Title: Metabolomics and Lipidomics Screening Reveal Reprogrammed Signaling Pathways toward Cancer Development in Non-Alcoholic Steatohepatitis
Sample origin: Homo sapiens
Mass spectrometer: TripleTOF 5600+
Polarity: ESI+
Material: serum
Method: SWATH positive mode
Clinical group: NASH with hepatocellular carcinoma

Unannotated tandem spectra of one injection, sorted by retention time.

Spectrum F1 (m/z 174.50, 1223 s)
55.0541 7
57.0710 8
59.0487 8
65.0391 9
67.0545 8
69.0703 7
73.0649 21
77.0390 11
79.0556 6
81.0707 9
91.0552 8
93.0689 12
102.0908 17
107.0497 10
118.0650 7
120.0804 6
121.1002 7
130.0667 8
133.0630 8
135.0449 19
135.1040 22
149.0232 57
150.0254 7
151.1217 8
152.1430 6
157.0892 11
158.0961 12
158.1541 100
159.1564 15
162.1094 16
163.0375 13
163.1293 10
165.0838 10
167.0726 8
170.0911 7
172.1001 7

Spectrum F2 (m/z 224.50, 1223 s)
55.0538 15
57.0683 10
69.0693 10
79.0540 10
81.0691 13
91.0527 12
93.0671 15
95.0842 9
107.0817 12
111.1162 10
115.0540 9
119.0827 11
121.0998 14
129.0680 17
131.0853 17
133.1003 12
135.0797 10
135.1148 13
141.0003 12
143.0883 13
145.0990 19
149.0226 100
159.0647 25
161.0929 9
177.0546 13
177.1268 11
203.1414 16
205.1571 89
206.1636 22
207.1633 13
208.1774 9
209.1477 10
211.0897 13
217.1048 22
219.1756 12
220.1816 34

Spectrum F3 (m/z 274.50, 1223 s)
57.0687 4
81.0673 2
95.0835 2
121.0262 4
121.1019 2
135.1153 3
149.0224 100
150.0248 14
205.0860 7
219.2115 4
237.2194 6
256.2968 5
263.2388 3
269.2490 5
270.2816 2

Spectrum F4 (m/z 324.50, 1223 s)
69.0683 27
95.0832 34
97.0985 29
111.1147 24
112.8942 44
121.0994 32
129.0168 60
133.0998 29
135.1163 37
139.0017 44
147.0815 59
149.1326 25
151.1012 40
157.0123 36
163.0735 30
163.1475 39
165.1258 34
185.0808 51
219.2094 39
237.2173 34
245.2268 50
263.2374 68
269.2481 100
270.2514 33
281.2470 96
282.2619 25
299.2597 37
300.3554 27
301.1397 63
302.1533 39
304.2998 71
309.2363 44
314.3382 28
317.1213 44
319.2914 48
321.2440 65

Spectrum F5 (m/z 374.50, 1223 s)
89.0594 15
112.8963 14
129.0193 39
129.0561 21
133.0900 19
147.0723 16
149.0235 100
159.1163 13
163.0742 15
167.0314 20
185.0803 56
187.1480 13
195.1228 68
231.2117 19
259.1581 30
260.1667 15
291.2339 17
299.1623 15
315.2707 15
319.2571 13
331.2644 16
333.2802 27
339.2731 18
343.2637 22
345.2896 24
347.2992 26
349.2646 18
353.9294 13
357.2781 47
361.2808 17
363.2320 28
363.3078 37
364.2837 16
366.3006 14
368.3235 15
371.2998 18

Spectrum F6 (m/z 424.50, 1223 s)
111.0064 10
129.0171 69
130.0195 10
139.0015 46
140.0048 6
157.0125 47
158.0149 5
185.0803 100
186.0839 22
213.0760 23
214.0788 4
217.0341 30
239.1481 9
259.1547 48
260.1563 12
269.1373 10
273.0966 25
274.0990 6
287.1499 4
329.1597 37
330.1645 11
331.2616 4
357.2776 6
361.2222 27
362.2260 7
365.1945 8
373.2878 4
375.2889 5
391.3177 6
403.2311 25
403.3345 4
404.2389 9
407.3333 6
413.3373 7
415.2801 5
421.3387 4

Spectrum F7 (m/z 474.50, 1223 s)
105.0699 42
279.2300 26
283.1760 33
291.2312 21
331.2615 19
341.0179 33
387.3247 25
389.3396 30
401.3423 27
403.3407 29
405.3349 30
411.3243 49
413.3394 33
415.3395 24
429.0876 24
429.3353 85
430.3398 29
431.3479 53
432.3567 20
433.3374 28
445.1200 33
445.3332 23
447.3449 100
448.3490 40
449.3641 47
450.3662 20
451.3572 24
455.3470 23
459.3086 27
461.3348 21
463.3421 42
465.3578 86
466.3541 32
467.3713 61
468.3826 45
469.3712 17

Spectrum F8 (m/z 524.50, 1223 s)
105.0682 27
184.0721 16
223.1682 25
249.1110 23
249.1843 18
281.0491 48
369.1659 16
377.2665 19
455.3462 14
467.3690 15
473.3618 36
474.3611 13
475.3778 19
485.3726 19
489.2239 82
490.2279 34
491.3689 23
501.2973 15
501.3854 29
503.1094 13
503.3146 100
504.3153 31
505.3259 52
506.3285 24
507.3629 71
508.3698 39
509.3736 21
510.3895 36
512.4086 13
513.3524 37
514.3553 14
515.3647 21
517.3824 13
519.1378 12
519.3083 28
521.3209 24

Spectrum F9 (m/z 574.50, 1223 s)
133.0860 23
147.0812 29
279.2314 31
403.1451 48
499.3759 25
517.3852 73
518.3947 25
519.3992 24
521.4114 34
533.3807 31
535.3919 49
550.6288 90
551.3264 26
551.3856 37
551.6336 41
553.4080 73
555.3582 54
556.4427 57
557.3671 100
557.4405 46
558.3768 35
559.2864 23
559.4714 76
560.4684 37
561.3225 56
561.4056 26
561.4849 44
563.3262 45
565.3689 36
567.3243 32
569.3198 26
571.3348 79
572.3543 28

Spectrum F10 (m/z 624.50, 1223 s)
133.0865 14
184.0724 21
221.0833 20
355.0705 62
356.0705 27
573.4439 19
591.4678 27
600.4702 61
601.4099 14
601.4760 35
603.4354 24
604.4406 13
605.4076 58
607.3785 23
607.4580 16
608.3994 20
609.4604 48
610.1871 83
611.1832 65
611.3419 16
611.4389 13
612.1920 52
613.2037 33
614.1966 15
614.4883 15
615.4333 71
616.1711 20
616.4648 27
617.1846 14
617.4410 44
619.4420 43
620.4235 16
621.3969 100
622.4024 39

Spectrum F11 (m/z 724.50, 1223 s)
184.0742 20
425.2124 25
441.1965 16
654.4313 26
655.4298 12
700.5339 12
701.4181 23
702.5319 19
703.4210 30
703.5441 10
704.3856 9
704.5383 13
705.4011 9
705.4822 11
706.5435 12
707.3494 8
707.4292 12
708.4869 30
709.4479 50
710.4548 17
711.4776 42
712.4905 19
713.4303 23
713.5036 100
714.4987 76
715.5056 32
716.5071 20
717.4484 12
717.5484 12
719.4957 11
722.4999 11

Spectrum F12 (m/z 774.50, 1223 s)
184.0732 78
307.2663 41
425.2135 70
441.1972 44
503.1141 37
713.5015 33
751.5001 74
753.4807 86
754.4966 60
757.4525 48
758.2272 100
758.4800 73
758.5449 39
759.2391 79
759.5036 38
759.5659 55
760.2322 50
760.5474 98
761.2225 39
761.4709 38
761.5516 63
762.5572 36
766.5576 50
767.3911 32
767.4943 63
768.5258 32
769.6000 54
770.4785 43
771.3778 60
771.5007 59
772.5324 40

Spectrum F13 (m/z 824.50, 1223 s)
184.0715 5
403.2321 5
425.2167 59
426.2201 13
427.2228 3
441.1877 100
442.1923 30
443.1948 11
568.5295 3
582.5182 3
800.5923 6
801.5898 3
802.4832 4
803.5132 3
803.5948 3
804.0245 4
804.5594 9
806.5273 3
807.5206 4
809.5544 4
810.5693 5
811.5144 9
812.5701 5
815.6719 8
816.5880 3
816.6711 4
818.5515 6
819.4821 4
821.5531 4

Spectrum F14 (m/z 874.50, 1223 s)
425.2207 32
441.1901 51
479.3112 27
487.3508 41
493.3094 31
547.3333 30
599.5153 56
600.5152 29
623.5041 37
722.3997 31
850.5775 45
851.4609 44
851.5258 40
853.5007 28
853.5858 47
854.6129 37
855.5511 100
856.5489 66
857.4982 49
857.5518 39
857.6141 34
858.6165 31
859.5176 52
860.5500 33
861.5274 53
864.4457 72
866.5536 43
867.5712 28
868.5664 53
869.5425 55
870.5646 66
871.4269 35
874.5106 41

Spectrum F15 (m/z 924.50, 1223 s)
425.2133 13
441.1881 25
442.1967 7
487.3354 7
489.2266 33
490.2300 7
503.3191 20
504.3171 7
505.3447 11
506.2593 12
507.3572 8
513.3605 11
523.3362 12
525.2784 7
527.1824 100
527.3108 7
528.1846 38
529.1832 12
529.3344 7
544.2979 6
545.3151 7
547.3345 6
900.5753 11
901.6068 7
902.5540 6
905.6071 6
906.2556 11
906.6600 7
907.2716 6
913.5731 10
914.5140 6
917.5665 12
919.5041 7
920.2990 8
922.0274 9
922.6677 14

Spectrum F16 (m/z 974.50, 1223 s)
298.3548 27
441.1929 50
487.3279 59
489.2274 80
491.3579 48
503.3172 43
506.2539 25
507.2903 35
507.3653 49
508.3118 25
523.3369 32
525.2833 24
527.1846 42
567.2949 27
575.3855 27
639.2419 28
713.5146 26
714.4811 30
950.6507 22
951.5946 28
953.5100 33
953.5921 100
956.1296 43
957.0446 26
958.5903 48
959.1188 22
959.8012 22
963.4851 35
963.6456 30
964.0270 26
965.6153 30
967.6797 28
968.6143 26
969.5880 39
969.6970 22

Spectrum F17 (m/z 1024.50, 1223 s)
487.3308 39
527.1750 79
528.1884 45
531.3094 41
546.3281 51
556.3203 37
563.2628 49
595.3027 48
713.5018 61
1001.4310 68
1001.5832 68
1002.0677 50
1002.6007 38
1004.5837 38
1004.7030 41
1004.9825 44
1005.5430 44
1005.6412 94
1006.9550 37
1007.7192 44
1010.6614 60
1012.5846 100
1012.8965 78
1013.6371 50
1014.5804 60
1014.6349 44
1015.6349 44
1017.5662 44
1017.6741 41
1018.5476 47
1018.7288 44
1021.6292 82
1022.7218 38

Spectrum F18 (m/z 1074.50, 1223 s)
587.3220 39
598.4355 44
1050.8551 29
1051.3678 29
1051.6730 100
1052.4900 29
1052.6962 82
1052.8445 35
1053.1781 35
1053.6770 35
1054.4014 29
1054.6078 35
1056.7047 29
1057.5117 74
1057.6230 82
1058.5969 41
1058.6445 27
1058.7347 44
1059.6924 36
1060.6381 36
1062.2484 29
1062.5798 27
1062.6324 53
1065.7079 29
1066.5840 47
1067.5637 41
1067.6554 71
1069.6121 39
1069.6865 48
1070.6207 36
1070.6550 74
1072.8290 39

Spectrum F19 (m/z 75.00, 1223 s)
53.0026 11
53.0392 5
54.0389 3
55.0533 4
56.0520 2
57.0576 4
58.0293 3
59.0498 100
60.0503 10
60.0812 3
61.0265 3
61.0377 8
65.0384 3
67.0515 3
68.0482 4
68.9960 3
69.0454 19
70.0649 9
72.0820 3
73.0655 2

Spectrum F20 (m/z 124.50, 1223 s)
51.0234 11
55.0551 11
58.0660 47
59.0493 62
59.0735 12
60.0482 7
64.9270 8
65.0384 52
66.0407 8
67.0517 7
70.0663 8
71.0501 10
72.0806 19
73.0652 40
77.0395 22
79.0554 11
80.0509 8
81.0714 11
91.0534 18
93.0595 15
100.0764 7
103.0523 11
106.0692 10
107.0713 19
108.0807 13
109.0107 11
109.0637 10
111.0916 9
114.0906 12
115.0601 11
118.0860 100
119.0874 16
120.0800 23
121.0284 32
121.0874 14
122.0953 15

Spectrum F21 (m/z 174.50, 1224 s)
55.0546 10
57.0693 9
59.0489 15
73.0641 17
77.0378 9
81.0696 11
89.0613 9
91.0541 12
102.0914 14
105.0690 8
107.0845 9
115.0508 9
117.0609 16
119.0829 8
121.0281 8
128.0620 9
129.0699 9
130.0679 8
131.0713 8
135.0424 19
135.1017 21
149.0231 61
149.1158 10
151.1196 11
152.1395 9
156.0750 12
157.0861 15
158.0952 15
158.1546 100
159.1601 8
162.1136 16
163.0377 13
163.1210 13
170.0936 12
171.1477 8
172.1075 14

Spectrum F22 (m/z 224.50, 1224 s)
57.0683 15
69.0681 17
73.0631 19
91.0532 13
93.0691 16
95.0845 12
105.0667 15
107.0809 14
119.0840 13
121.0270 11
121.1004 11
129.0686 16
129.1278 11
131.0823 13
135.1165 17
140.9973 13
145.1010 18
148.1096 13
149.0222 100
159.0647 27
173.0791 11
175.1481 14
177.0558 15
177.1266 22
181.1499 11
195.1185 17
196.1178 12
204.1426 15
205.1570 98
206.1593 17
207.1653 12
214.0876 12
217.1059 18
219.1742 21
220.1799 41
222.1087 12

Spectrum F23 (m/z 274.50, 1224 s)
55.0538 2
57.0700 4
67.0542 2
69.0697 3
81.0690 3
83.0854 2
95.0856 3
121.0281 3
121.0998 2
135.1159 3
149.0229 100
150.0246 8
163.1447 2
205.0850 5
219.2119 6
237.2205 5
245.2251 2
256.2996 5
263.2366 2
269.2467 6
270.2798 6

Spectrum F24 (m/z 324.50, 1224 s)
57.0701 15
69.0688 16
81.0691 18
83.0860 18
95.0860 20
109.1021 16
119.0869 15
121.1030 16
129.0175 45
133.1009 26
135.1186 16
139.0022 40
147.0819 32
149.1356 18
151.0993 19
157.0122 17
163.1500 15
185.0824 35
199.1673 16
219.2143 37
237.2245 38
245.2297 28
263.2409 37
269.2471 100
270.2549 26
281.2501 54
300.3537 20
301.1375 15
302.1460 19
304.2992 39
307.2484 16
309.2384 31
317.1166 21
319.2974 27
320.2872 15
321.2428 31

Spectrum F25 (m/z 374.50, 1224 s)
107.0816 14
112.8960 13
129.0174 60
129.0553 24
133.0892 22
141.0889 15
147.0752 14
147.1158 13
149.0225 100
163.0746 14
167.0337 16
177.1059 14
185.0801 66
193.1169 18
195.1232 75
259.1564 31
273.1962 13
279.1569 19
299.1625 15
333.2768 14
336.3273 17
341.0977 26
347.2968 20
349.2830 15
355.0668 16
357.2794 60
358.2885 25
360.3610 30
361.2285 15
361.2715 17
362.3063 19
363.3101 33
365.2786 22
366.2878 18
371.3112 15
372.3039 13

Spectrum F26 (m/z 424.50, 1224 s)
111.0058 8
129.0160 62
130.0202 5
139.0006 41
140.0029 5
157.0113 48
158.0138 5
185.0793 100
186.0810 56
213.0740 25
214.0794 3
217.0326 28
218.0363 4
239.1464 6
259.1518 49
260.1558 10
269.1357 12
270.1425 3
273.0955 29
274.0963 5
287.1475 6
329.1562 40
330.1588 15
331.2553 4
357.2784 2
361.2194 27
362.2239 8
365.1904 7
375.2892 3
391.3055 4
403.2302 29
404.2340 13
405.2302 3
407.3280 2
413.3377 4
415.2693 3

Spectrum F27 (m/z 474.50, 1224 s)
105.0687 31
279.2292 28
283.1736 27
291.2300 26
305.2449 22
315.2296 25
341.0165 28
369.1714 22
387.3252 26
389.3403 31
401.3391 23
403.3517 32
405.3327 23
411.3257 50
413.3347 41
415.3400 32
427.3186 22
429.3339 100
430.3430 26
431.3488 54
432.3555 27
433.3410 29
445.1168 25
445.3318 30
447.3438 99
448.3472 39
449.3584 41
450.3594 23
451.3343 24
455.3493 32
461.3171 32
463.3409 45
465.3563 86
466.3573 32
467.3679 49
468.3829 45

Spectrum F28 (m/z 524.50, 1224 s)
105.0681 38
184.0728 15
223.1676 19
249.1119 32
249.1820 13
281.0500 27
369.1671 22
455.3517 11
467.3726 11
473.3613 27
474.3606 11
475.3746 12
489.2242 100
490.2261 54
491.3705 13
501.2972 20
501.3914 33
502.3892 18
503.1072 11
503.3130 84
504.3145 35
505.3312 45
506.3377 15
507.3628 50
508.3729 36
509.3783 19
510.3891 28
512.4044 16
513.3544 30
515.3666 14
517.3835 11
519.3032 20
519.3969 11
521.3271 30

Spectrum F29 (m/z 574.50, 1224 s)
133.0864 23
279.2300 37
403.1434 32
517.3841 49
518.3895 28
519.3980 32
521.4176 32
533.3808 26
535.3934 30
539.4163 24
550.6283 100
551.3452 74
551.6268 76
553.4073 48
555.3498 58
556.4348 85
557.3674 89
557.4409 57
558.3677 54
559.2838 25
559.3782 63
559.4728 82
560.4106 29
560.4753 36
561.3029 35
561.4148 23
561.4866 33
562.3207 30
562.4781 27
563.3548 48
565.3542 32
569.3165 23
569.4242 35
570.4525 26
571.3370 71
572.3480 38

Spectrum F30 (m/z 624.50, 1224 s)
133.0845 15
184.0715 21
221.0840 16
281.0478 14
355.0695 64
356.0710 19
357.0650 15
556.4442 11
571.4437 11
589.4498 14
591.4641 23
600.4694 58
601.4742 29
603.4291 14
605.3638 18
605.4258 35
606.4452 18
607.4429 18
609.4590 41
610.1838 100
610.4612 12
611.1843 56
612.1864 36
613.1956 30
614.1843 16
615.4492 39
616.1773 21
617.1721 11
617.3744 14
617.4512 13
618.4567 14
619.4153 16
619.4811 16
620.4706 15
621.3995 83
622.4034 33

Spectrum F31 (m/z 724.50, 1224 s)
133.0854 7
184.0719 23
307.2643 7
425.2177 20
426.2146 7
441.1801 18
654.4197 16
655.4282 10
663.2091 8
701.4156 14
702.5215 19
703.3239 7
703.4206 20
704.4252 7
705.4059 9
705.5078 11
705.5648 8
706.3567 7
706.5474 8
708.4584 16
709.4374 34
710.4485 20
711.4820 43
712.4807 19
713.4943 100
714.3419 7
714.4978 72
715.5048 41
716.5128 22
717.5032 14
718.5216 12
720.4886 12
722.5152 15

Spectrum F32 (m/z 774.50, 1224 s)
184.0726 59
284.3290 28
298.3440 32
307.2577 35
425.2162 68
441.1837 57
559.4658 24
653.3511 30
751.5539 30
752.4731 23
752.5358 29
753.4407 32
753.5117 44
754.4951 45
755.4385 24
755.5001 30
756.4456 43
757.4314 49
758.2118 100
758.5430 39
759.2272 60
759.4984 98
760.5195 36
760.5812 58
760.9999 29
761.5540 29
763.3617 26
764.4577 26
766.5230 37
767.4816 77
767.6827 25
769.4846 30
772.4632 32

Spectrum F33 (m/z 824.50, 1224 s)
403.2343 5
425.2155 37
426.2205 9
441.1896 100
442.1924 31
443.1911 13
444.1926 2
803.5195 2
811.5285 3
812.5162 2
813.5228 2
821.5376 2

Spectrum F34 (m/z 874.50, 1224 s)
425.2184 61
441.1904 44
469.2269 28
475.2943 31
477.3055 29
485.3127 28
487.3394 74
489.3579 43
491.3263 39
599.5099 72
623.5066 33
627.5352 26
660.4378 27
676.3926 36
782.4749 31
804.5864 28
850.5903 40
852.5456 59
853.5444 38
855.5428 98
856.5306 69
857.4946 39
858.5630 29
859.5153 73
860.5445 100
861.5700 52
862.4941 52
865.5392 37
867.5511 47
868.6064 39
869.5558 29
870.6005 52
871.6083 39

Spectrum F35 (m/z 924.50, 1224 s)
441.1855 12
489.2225 7
503.3131 16
505.3025 10
506.2486 7
511.2198 11
513.3477 10
527.1802 100
528.1815 41
528.3112 6
529.1833 13
530.1870 6
623.4878 8
680.4007 10
713.4929 8
812.2935 6
900.5443 9
901.4385 8
901.5392 9
902.4619 9
904.5302 15
904.6357 7
905.4888 12
906.5219 7
908.2469 14
908.6591 6
911.5939 14
913.5792 8
913.9431 12
915.5841 10
917.4565 13
917.5681 10
921.5905 8
922.0417 6
922.5712 10
922.6636 10

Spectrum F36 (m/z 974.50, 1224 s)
441.1846 40
489.2275 48
503.3056 60
509.3089 43
565.2547 40
682.2239 40
950.6073 44
951.6187 41
952.5529 71
952.6246 82
953.4764 58
953.6203 41
954.6396 53
955.6163 59
956.1077 41
956.5663 59
956.9996 53
958.1089 59
959.4346 100
960.1437 53
962.1157 77
963.5409 44
964.6068 65
964.9138 47
965.5024 65
965.5939 47
966.6926 65
967.6951 57
969.6310 59
971.5273 45
972.5003 47

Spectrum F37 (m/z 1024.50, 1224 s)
527.1830 100
528.1951 42
529.1925 20
541.2866 30
545.3229 22
585.3146 23
615.4363 26
1000.5588 26
1001.5950 26
1003.0113 21
1003.5786 32
1004.6208 32
1004.7050 26
1006.5826 63
1007.6379 22
1009.6530 22
1010.6025 41
1010.6542 21
1010.7190 26
1011.0625 26
1011.2228 52
1011.7069 56
1012.6722 26
1015.7425 22
1016.5342 23
1017.1646 36
1017.4506 21
1017.5644 23
1018.5485 28
1019.0279 40
1019.1163 21
1019.5673 22
1019.7432 22
1020.6394 41
1020.9206 26
1022.6473 26

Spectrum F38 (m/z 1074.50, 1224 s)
503.3221 42
527.2935 54
548.3151 44
549.1818 44
561.3212 39
562.3192 34
579.2258 45
691.4135 47
713.5076 31
1052.6217 42
1052.7311 46
1053.5120 76
1054.6199 81
1055.5886 46
1055.7317 69
1056.8129 76
1057.5824 50
1057.7424 38
1058.0594 46
1058.6024 38
1059.6541 61
1060.6896 46
1064.0114 46
1065.1348 35
1066.5471 38
1066.7413 46
1068.7073 92
1069.5734 100
1072.0194 77
1072.6344 46
1072.7871 38

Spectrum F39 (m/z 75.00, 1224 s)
51.0228 4
52.0313 4
53.0020 13
53.0371 5
55.0519 3
56.0494 2
58.8644 2
59.0486 100
60.0469 9
60.0802 2
61.0294 14
68.9960 3
69.0434 17
70.0646 8
71.0516 5
72.0448 3
72.0779 3
73.0605 5

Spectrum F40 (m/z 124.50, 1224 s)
55.0528 6
58.0643 38
59.0484 76
59.0719 13
60.0508 10
61.0395 7
61.0647 7
64.9308 8
65.0383 31
68.0510 6
72.0799 22
73.0646 60
77.0367 14
78.0356 8
79.0505 8
80.0477 7
81.0614 12
91.0511 18
92.0479 8
93.0542 35
94.0346 6
100.0785 10
103.0526 7
106.0655 9
107.0685 12
108.0806 18
109.0883 6
114.0900 12
118.0852 100
119.0358 6
119.0876 7
120.0820 12
121.0280 21
121.0855 11
122.0634 9
122.0925 25
